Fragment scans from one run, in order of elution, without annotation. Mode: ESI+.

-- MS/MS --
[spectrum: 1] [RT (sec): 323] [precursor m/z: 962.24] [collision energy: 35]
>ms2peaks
[938.75,100]
[918.15,85]
[851.79,12]
[261.52,9]

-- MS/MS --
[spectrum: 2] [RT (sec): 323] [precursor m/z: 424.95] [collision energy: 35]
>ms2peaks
[379.15,100]
[383.81,97]
[367.45,72]
[149.20,54]

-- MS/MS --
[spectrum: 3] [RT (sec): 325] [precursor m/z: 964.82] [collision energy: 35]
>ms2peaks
[893.46,100]

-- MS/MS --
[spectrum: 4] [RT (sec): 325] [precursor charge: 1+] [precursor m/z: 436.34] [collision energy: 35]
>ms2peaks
[392.28,100]
[391.62,36]
[418.88,8]
[419.57,7]
[367.29,7]
[416.33,6]
[417.21,6]
[338.47,3]
[420.55,3]
[166.74,3]
[378.97,2]
[209.31,2]
[400.86,2]
[135.05,2]

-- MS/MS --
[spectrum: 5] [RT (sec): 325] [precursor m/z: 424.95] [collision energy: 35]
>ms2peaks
[353.04,100]
[409.10,88]
[397.23,86]
[246.18,69]
[294.43,63]
[311.82,61]
[302.22,56]
[306.79,50]
[338.39,47]
[334.99,34]

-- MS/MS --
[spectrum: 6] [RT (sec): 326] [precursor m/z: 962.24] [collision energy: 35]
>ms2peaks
[944.49,100]
[352.86,71]

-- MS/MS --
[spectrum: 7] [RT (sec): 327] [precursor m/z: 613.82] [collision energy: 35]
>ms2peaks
[576.93,100]
[595.79,69]

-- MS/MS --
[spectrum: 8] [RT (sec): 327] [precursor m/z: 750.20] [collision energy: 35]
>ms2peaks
[731.67,100]
[742.13,90]
[750.27,79]
[732.74,66]
[746.97,64]
[677.83,50]
[740.56,33]
[692.62,23]

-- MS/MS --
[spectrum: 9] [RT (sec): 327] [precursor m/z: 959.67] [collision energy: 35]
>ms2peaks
[942.33,100]
[924.00,92]
[527.93,63]
[848.43,24]
[355.36,24]

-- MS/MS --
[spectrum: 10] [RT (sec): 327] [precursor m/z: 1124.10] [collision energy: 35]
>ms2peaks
[992.42,100]
[745.33,48]
[1123.82,31]
[880.24,20]
[638.26,16]

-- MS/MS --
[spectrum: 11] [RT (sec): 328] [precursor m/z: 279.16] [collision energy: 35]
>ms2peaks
[204.98,100]
[204.37,17]
[148.94,13]
[238.33,9]
[261.58,9]
[166.60,7]
[252.16,6]
[192.94,6]
[123.09,6]
[131.10,5]
[247.72,5]
[260.53,4]
[163.18,3]
[201.13,3]

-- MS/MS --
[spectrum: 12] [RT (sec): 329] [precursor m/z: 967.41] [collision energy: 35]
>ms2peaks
[914.67,100]
[562.52,79]

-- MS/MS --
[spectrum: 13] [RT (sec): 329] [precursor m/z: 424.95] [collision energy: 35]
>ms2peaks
[383.93,100]
[407.47,99]
[325.20,82]
[375.84,74]
[409.88,61]
[270.92,40]
[383.22,36]
[388.17,30]
[305.45,28]
[389.60,19]
[392.99,19]
[291.13,18]
[394.65,18]
[378.86,18]

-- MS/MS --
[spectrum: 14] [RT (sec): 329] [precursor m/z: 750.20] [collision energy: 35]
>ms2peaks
[739.54,100]
[750.18,30]
[594.42,24]

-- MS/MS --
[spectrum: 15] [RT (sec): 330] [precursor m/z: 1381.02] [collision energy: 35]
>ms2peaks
[1156.69,100]
[973.89,78]
[923.68,77]
[1140.90,68]

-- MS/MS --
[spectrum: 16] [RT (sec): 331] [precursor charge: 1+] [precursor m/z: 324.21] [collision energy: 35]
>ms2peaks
[268.23,100]
[212.15,3]

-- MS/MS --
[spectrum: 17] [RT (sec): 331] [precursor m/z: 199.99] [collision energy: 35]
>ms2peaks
[158.93,100]
[182.01,4]
[98.01,2]
[176.65,2]
[183.17,1]
[115.10,1]

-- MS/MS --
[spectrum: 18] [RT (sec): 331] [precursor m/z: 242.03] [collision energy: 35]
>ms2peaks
[200.86,100]
[213.85,18]
[232.48,7]
[140.95,5]
[209.89,5]
[221.98,5]
[218.74,4]
[197.93,4]
[225.20,3]
[104.94,3]
[215.93,2]
[181.95,2]

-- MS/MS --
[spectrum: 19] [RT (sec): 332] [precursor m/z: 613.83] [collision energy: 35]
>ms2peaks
[573.21,100]
[514.59,91]
[346.32,86]
[436.08,66]
[198.96,61]
[523.78,34]
[572.30,33]
[472.97,32]
[480.91,29]

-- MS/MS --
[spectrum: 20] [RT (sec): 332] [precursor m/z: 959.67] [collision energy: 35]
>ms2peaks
[880.45,100]
[265.66,34]

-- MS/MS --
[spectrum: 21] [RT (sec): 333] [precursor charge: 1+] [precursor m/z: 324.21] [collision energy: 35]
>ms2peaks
[268.20,100]
[212.08,4]

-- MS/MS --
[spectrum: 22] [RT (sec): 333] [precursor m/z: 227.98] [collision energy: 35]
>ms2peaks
[186.89,100]
[210.13,5]
[208.04,2]
[209.45,1]
[205.00,1]
[192.37,1]
[191.17,1]

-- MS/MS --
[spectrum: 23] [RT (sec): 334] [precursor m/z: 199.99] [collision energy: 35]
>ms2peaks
[158.89,100]
[184.18,2]
[92.18,2]
[182.10,1]
[72.10,1]

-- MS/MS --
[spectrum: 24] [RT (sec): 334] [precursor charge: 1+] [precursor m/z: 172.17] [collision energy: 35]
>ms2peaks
[130.91,100]
[154.00,16]
[148.92,2]
[154.94,1]

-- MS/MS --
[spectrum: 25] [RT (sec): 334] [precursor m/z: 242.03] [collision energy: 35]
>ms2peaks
[200.85,100]
[224.13,8]
[182.18,4]
[210.10,4]
[207.17,2]
[152.81,2]
[231.91,2]
[195.54,1]
[100.10,1]
[198.97,1]
[213.86,1]

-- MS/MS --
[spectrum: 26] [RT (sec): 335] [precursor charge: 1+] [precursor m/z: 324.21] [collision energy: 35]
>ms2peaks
[268.21,100]
[212.15,3]
[308.01,1]

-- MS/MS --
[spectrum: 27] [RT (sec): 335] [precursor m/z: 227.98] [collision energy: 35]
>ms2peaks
[186.93,100]
[209.33,2]

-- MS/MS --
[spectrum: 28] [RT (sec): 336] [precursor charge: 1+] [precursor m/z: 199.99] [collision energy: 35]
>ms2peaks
[158.88,100]
[199.68,2]

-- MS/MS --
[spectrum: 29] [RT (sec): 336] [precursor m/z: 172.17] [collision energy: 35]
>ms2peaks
[130.84,100]
[154.00,10]
[113.99,5]
[111.90,3]
[136.06,2]
[98.09,1]

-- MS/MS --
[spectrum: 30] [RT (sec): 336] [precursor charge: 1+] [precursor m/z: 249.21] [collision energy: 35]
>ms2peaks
[172.87,100]
[114.72,29]
[174.83,12]
[230.96,10]
[116.88,8]
[202.97,5]
[100.80,4]
[159.02,4]
[192.99,3]
[219.16,2]
[132.87,2]
[173.55,2]
[177.06,2]
[220.79,2]

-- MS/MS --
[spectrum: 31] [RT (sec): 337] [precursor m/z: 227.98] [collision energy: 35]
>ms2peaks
[186.86,100]
[210.70,1]

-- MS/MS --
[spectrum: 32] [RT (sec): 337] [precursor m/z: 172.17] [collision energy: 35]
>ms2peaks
[130.86,100]
[154.00,14]
[148.80,6]
[125.75,4]
[151.47,4]
[112.98,3]
[155.08,3]
[143.88,3]

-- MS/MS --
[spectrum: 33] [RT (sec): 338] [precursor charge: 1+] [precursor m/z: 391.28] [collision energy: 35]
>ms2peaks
[148.92,100]
[149.94,56]
[261.86,46]
[280.34,16]

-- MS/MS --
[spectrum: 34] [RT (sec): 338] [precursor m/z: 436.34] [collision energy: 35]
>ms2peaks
[391.14,100]
[390.46,9]
[394.67,4]
[419.56,2]
[278.98,2]
[260.44,1]
[418.03,1]
[397.81,1]
[331.99,1]
[362.33,1]

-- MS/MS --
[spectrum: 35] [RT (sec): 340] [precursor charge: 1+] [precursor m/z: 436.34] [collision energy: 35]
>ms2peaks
[390.95,100]
[415.27,3]
[394.91,2]
[333.19,2]
[260.76,2]
[236.68,2]
[279.08,1]
[331.68,1]
[391.60,1]
[337.91,1]
[425.44,1]

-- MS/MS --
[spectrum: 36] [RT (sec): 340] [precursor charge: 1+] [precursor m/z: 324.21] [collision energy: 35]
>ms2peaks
[269.25,100]
[268.11,17]
[284.15,2]
[297.03,2]
[212.34,1]
[278.99,1]
[213.40,1]

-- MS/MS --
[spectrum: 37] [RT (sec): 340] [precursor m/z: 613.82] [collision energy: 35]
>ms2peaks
[590.41,100]
[572.60,34]
[567.45,32]

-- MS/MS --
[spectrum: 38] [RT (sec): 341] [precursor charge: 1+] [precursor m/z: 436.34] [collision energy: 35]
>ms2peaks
[390.98,100]
[419.26,6]
[408.31,4]
[417.87,2]
[209.19,2]
[427.82,2]
[416.21,1]
[279.30,1]

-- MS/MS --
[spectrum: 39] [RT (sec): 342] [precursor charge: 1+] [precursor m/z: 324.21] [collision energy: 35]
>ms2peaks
[269.20,100]
[268.13,25]
[213.11,3]
[307.18,2]
[212.09,1]

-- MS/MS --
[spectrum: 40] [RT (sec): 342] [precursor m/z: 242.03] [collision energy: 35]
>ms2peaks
[200.92,100]
[224.23,22]
[220.95,18]
[213.95,16]
[181.08,9]
[206.49,7]
[218.90,7]
[210.18,6]
[181.85,3]
[205.05,3]
[214.82,2]

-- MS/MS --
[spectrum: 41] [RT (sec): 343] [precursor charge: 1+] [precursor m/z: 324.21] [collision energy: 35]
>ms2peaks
[269.18,100]
[268.18,25]
[279.93,2]
[307.10,1]
[212.17,1]
[279.08,1]

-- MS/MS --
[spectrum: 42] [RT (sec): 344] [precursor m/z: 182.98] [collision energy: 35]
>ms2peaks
[141.82,100]
[159.76,1]
[122.84,1]
[138.91,1]

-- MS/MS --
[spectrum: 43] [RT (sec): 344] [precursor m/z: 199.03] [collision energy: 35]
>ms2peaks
[158.01,100]
[180.93,56]
[97.05,45]
[111.03,36]
[121.05,35]
[137.13,33]
[82.77,32]
[92.89,28]
[163.15,24]
[135.07,21]
[99.87,19]
[107.09,18]
[124.90,17]
[114.07,16]

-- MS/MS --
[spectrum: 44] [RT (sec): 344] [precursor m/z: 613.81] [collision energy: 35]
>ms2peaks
[610.34,100]
[595.85,94]
[572.49,77]
[577.31,75]
[571.71,70]
[584.72,70]
[555.83,53]
[385.51,30]

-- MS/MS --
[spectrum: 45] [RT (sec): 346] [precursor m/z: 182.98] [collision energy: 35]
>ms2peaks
[141.89,100]
[159.70,2]
[164.86,1]

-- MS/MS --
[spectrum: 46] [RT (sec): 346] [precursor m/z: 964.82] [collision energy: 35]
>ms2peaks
[867.71,100]
[946.05,53]
[895.71,53]
[583.48,47]

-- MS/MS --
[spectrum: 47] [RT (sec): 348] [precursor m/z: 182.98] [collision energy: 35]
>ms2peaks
[141.84,100]
[159.74,2]

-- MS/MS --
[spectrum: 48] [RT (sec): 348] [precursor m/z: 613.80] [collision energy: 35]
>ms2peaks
[589.79,100]
[605.22,70]
[572.87,17]

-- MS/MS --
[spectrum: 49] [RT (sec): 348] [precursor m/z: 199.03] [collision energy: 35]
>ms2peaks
[157.95,100]
[181.09,93]
[96.97,36]
[110.78,30]
[163.10,30]
[83.08,24]
[93.04,24]
[120.96,22]
[81.00,19]
[99.94,18]
[68.89,15]
[183.15,15]
[116.73,15]
[114.00,14]

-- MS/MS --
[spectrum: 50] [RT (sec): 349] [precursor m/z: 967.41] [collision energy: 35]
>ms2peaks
[857.86,100]
[573.97,65]
[952.82,56]
[877.86,37]
[389.36,21]

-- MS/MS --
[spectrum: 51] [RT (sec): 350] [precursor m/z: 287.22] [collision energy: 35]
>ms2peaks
[245.86,100]
[269.03,67]
[223.00,39]
[199.13,25]
[186.97,21]
[125.03,18]
[227.42,14]
[164.95,14]
[266.73,12]
[241.95,11]
[207.16,10]
[203.14,10]
[156.89,10]
[193.31,9]

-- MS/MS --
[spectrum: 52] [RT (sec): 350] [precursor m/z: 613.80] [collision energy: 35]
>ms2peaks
[560.62,100]
[467.36,88]
[596.40,74]
[279.02,57]
[601.12,57]
[578.72,47]

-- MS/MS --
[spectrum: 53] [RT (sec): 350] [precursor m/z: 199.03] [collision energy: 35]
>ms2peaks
[157.93,100]
[82.87,83]
[81.02,30]
[107.20,28]
[99.96,22]
[141.91,20]
[163.08,18]
[94.92,16]
[74.09,16]
[110.85,16]
[120.81,16]
[124.42,13]
[78.79,13]
[183.93,12]

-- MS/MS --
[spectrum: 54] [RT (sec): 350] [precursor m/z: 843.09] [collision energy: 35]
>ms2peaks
[752.44,100]
[825.38,38]
[655.35,34]

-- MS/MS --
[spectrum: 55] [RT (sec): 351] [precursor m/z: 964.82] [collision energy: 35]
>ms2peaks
[827.32,100]

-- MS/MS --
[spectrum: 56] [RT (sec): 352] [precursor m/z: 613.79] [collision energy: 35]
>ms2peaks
[581.04,100]
[595.88,31]
[394.89,18]
[552.50,15]
[287.78,13]

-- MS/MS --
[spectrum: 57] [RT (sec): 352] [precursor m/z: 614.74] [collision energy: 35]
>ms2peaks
[567.62,100]
[614.83,39]
[572.75,38]
[297.09,35]

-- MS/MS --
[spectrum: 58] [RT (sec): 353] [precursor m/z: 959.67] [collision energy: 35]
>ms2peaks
[373.81,100]

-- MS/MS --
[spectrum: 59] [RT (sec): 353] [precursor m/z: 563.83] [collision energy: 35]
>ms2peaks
[522.89,100]
[540.54,74]
[545.70,42]
[348.10,36]
[445.30,28]
[487.68,26]
[531.23,25]
[510.56,22]
[160.10,7]

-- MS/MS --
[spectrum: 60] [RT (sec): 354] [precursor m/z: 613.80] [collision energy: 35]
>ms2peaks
[574.57,100]
[613.44,57]
[535.53,47]
[490.54,46]
[499.88,20]
[541.92,14]

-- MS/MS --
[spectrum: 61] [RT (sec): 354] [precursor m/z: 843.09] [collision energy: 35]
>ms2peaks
[747.69,100]
[248.35,54]
[733.63,50]
[826.32,50]
[771.14,38]

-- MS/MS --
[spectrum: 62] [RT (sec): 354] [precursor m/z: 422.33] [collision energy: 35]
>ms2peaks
[391.05,100]
[409.39,13]
[408.06,10]
[301.04,8]
[381.08,8]
[403.66,7]
[401.59,6]
[378.72,4]
[365.87,3]
[344.15,3]
[213.14,3]
[383.93,2]
[279.13,2]
[296.90,2]

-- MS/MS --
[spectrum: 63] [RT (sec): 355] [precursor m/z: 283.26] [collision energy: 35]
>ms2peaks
[265.24,100]
[241.85,75]
[247.24,39]
[135.02,10]
[149.12,10]
[239.06,9]
[240.88,9]
[157.17,7]
[176.90,7]
[205.10,7]
[198.97,6]
[133.22,5]
[266.28,5]
[236.86,5]

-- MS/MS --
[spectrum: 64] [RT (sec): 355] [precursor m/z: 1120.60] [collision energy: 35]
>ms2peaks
[564.37,100]
[621.74,63]
[563.09,52]
[894.69,45]

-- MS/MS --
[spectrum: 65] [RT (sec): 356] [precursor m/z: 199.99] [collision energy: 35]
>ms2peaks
[158.85,100]
[176.80,2]
[98.08,1]
[181.97,1]
[107.06,1]

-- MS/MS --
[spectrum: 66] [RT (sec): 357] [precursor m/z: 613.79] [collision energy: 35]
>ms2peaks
[605.30,100]
[585.84,85]
[613.61,73]
[534.08,23]
[247.32,22]
[529.32,17]

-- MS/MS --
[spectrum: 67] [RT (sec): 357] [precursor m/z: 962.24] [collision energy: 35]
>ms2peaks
[525.06,100]
[366.34,54]

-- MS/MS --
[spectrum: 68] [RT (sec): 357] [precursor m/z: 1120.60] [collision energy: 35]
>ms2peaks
[990.12,100]
[765.78,82]
[1084.02,75]
[777.68,55]
[797.23,28]

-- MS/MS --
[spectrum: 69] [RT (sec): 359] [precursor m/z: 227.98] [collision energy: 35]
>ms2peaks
[186.81,100]
[211.12,2]
[156.33,1]
[210.10,1]

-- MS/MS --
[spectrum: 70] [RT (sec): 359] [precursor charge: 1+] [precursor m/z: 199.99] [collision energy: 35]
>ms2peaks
[158.92,100]
[182.14,5]
[176.81,2]
[164.20,1]
[136.98,1]

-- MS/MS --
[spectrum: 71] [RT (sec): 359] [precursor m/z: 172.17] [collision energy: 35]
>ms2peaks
[130.91,100]
[130.31,7]
[131.95,4]
[150.78,3]
[153.87,2]
[143.92,2]

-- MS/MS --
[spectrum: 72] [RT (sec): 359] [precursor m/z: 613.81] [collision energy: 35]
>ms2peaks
[375.35,100]
[595.87,99]
[587.44,95]
[600.78,83]
[534.57,61]
[596.77,51]
[481.55,35]
[573.23,34]
[569.90,19]

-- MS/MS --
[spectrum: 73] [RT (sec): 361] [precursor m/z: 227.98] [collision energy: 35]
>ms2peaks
[186.87,100]
[210.17,2]
[191.29,1]
[207.82,1]
[208.98,1]

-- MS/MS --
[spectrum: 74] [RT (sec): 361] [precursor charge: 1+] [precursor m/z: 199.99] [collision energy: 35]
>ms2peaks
[158.89,100]
[176.85,4]
[122.22,1]
[111.90,1]
[74.74,1]
[140.15,1]
[69.09,1]

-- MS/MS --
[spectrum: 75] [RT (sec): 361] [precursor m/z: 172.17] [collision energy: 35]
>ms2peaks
[130.84,100]
[153.94,9]
[148.86,3]
[112.94,3]
[121.05,2]
[160.45,2]
[162.75,2]

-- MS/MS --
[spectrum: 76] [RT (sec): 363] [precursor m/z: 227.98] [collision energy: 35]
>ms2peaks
[186.90,100]
[210.23,2]

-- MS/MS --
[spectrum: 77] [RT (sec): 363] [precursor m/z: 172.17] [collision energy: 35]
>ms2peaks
[130.89,100]
[112.78,4]
[125.91,4]
[148.62,4]
[153.93,3]
[159.16,1]
[143.82,1]

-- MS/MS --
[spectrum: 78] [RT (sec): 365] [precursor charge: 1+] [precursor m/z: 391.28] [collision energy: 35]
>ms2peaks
[149.00,100]
[150.01,78]
[280.01,64]
[167.72,57]
[304.73,26]
[279.01,13]

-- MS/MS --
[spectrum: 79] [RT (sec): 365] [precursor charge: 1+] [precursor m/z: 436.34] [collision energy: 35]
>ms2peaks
[391.09,100]
[419.13,6]
[389.57,2]
[219.09,2]
[260.84,2]
[237.05,1]

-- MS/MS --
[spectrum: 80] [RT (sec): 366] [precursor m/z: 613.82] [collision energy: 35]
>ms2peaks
[203.58,100]
[596.72,50]
[189.55,24]
[375.10,20]
[592.97,12]

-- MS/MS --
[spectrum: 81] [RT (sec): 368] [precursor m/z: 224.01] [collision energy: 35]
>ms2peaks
[182.81,100]
[207.20,41]
[70.66,7]
[195.68,6]
[177.79,4]
[164.81,4]
[154.73,4]

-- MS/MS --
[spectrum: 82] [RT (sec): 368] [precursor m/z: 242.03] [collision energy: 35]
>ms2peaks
[200.86,100]
[223.53,13]
[195.97,6]
[222.10,4]
[214.17,4]
[225.22,3]
[218.58,3]
[199.19,2]
[210.26,2]
[185.18,2]
[224.24,2]
[128.93,2]
[124.99,1]

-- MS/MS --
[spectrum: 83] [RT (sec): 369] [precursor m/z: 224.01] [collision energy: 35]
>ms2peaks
[182.85,100]
[207.06,20]
[206.09,12]
[198.76,7]
[179.04,4]
[194.00,4]
[200.78,2]
[180.05,2]
[178.11,2]
[159.10,1]

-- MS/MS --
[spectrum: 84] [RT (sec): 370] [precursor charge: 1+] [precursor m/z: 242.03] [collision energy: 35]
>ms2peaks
[200.94,100]
[210.10,5]
[196.05,5]
[224.11,4]
[213.97,3]
[189.10,2]
[222.08,2]
[218.59,2]
[226.11,2]
[224.89,1]

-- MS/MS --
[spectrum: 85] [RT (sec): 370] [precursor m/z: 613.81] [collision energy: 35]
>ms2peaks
[569.00,100]
[343.13,68]

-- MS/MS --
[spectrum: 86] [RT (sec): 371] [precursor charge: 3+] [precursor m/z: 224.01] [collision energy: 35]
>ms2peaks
[182.94,100]
[206.91,68]
[207.95,9]
[194.02,4]
[314.46,3]
[179.96,3]
[226.05,3]
[203.83,2]
[200.61,2]

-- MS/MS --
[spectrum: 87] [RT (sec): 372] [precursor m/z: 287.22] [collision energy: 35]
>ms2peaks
[199.02,100]
[241.23,98]
[258.94,83]
[246.01,63]
[207.26,49]
[223.02,43]
[160.93,33]
[124.80,33]
[243.08,33]
[163.06,28]
[110.96,22]
[269.28,21]
[98.79,20]
[225.34,18]

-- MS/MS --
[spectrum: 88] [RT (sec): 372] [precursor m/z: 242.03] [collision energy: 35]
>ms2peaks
[200.97,100]
[236.81,8]
[123.88,3]
[128.48,3]
[80.92,2]

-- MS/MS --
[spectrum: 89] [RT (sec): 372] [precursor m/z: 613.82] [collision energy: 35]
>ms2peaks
[577.94,100]
[572.62,99]
[535.01,68]
[568.46,43]
[188.09,28]

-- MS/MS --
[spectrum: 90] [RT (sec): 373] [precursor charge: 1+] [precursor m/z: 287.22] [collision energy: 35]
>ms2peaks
[269.22,100]
[245.92,67]
[229.25,32]
[199.04,23]
[219.01,17]
[223.14,9]
[188.97,8]
[187.04,7]
[270.40,7]
[104.81,4]
[84.83,4]
[266.87,3]

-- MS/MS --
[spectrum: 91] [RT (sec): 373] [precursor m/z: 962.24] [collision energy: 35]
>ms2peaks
[508.39,100]

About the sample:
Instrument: LTQ-FT (Thermo Fisher Scientific)
This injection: a blank or control run
Dataset: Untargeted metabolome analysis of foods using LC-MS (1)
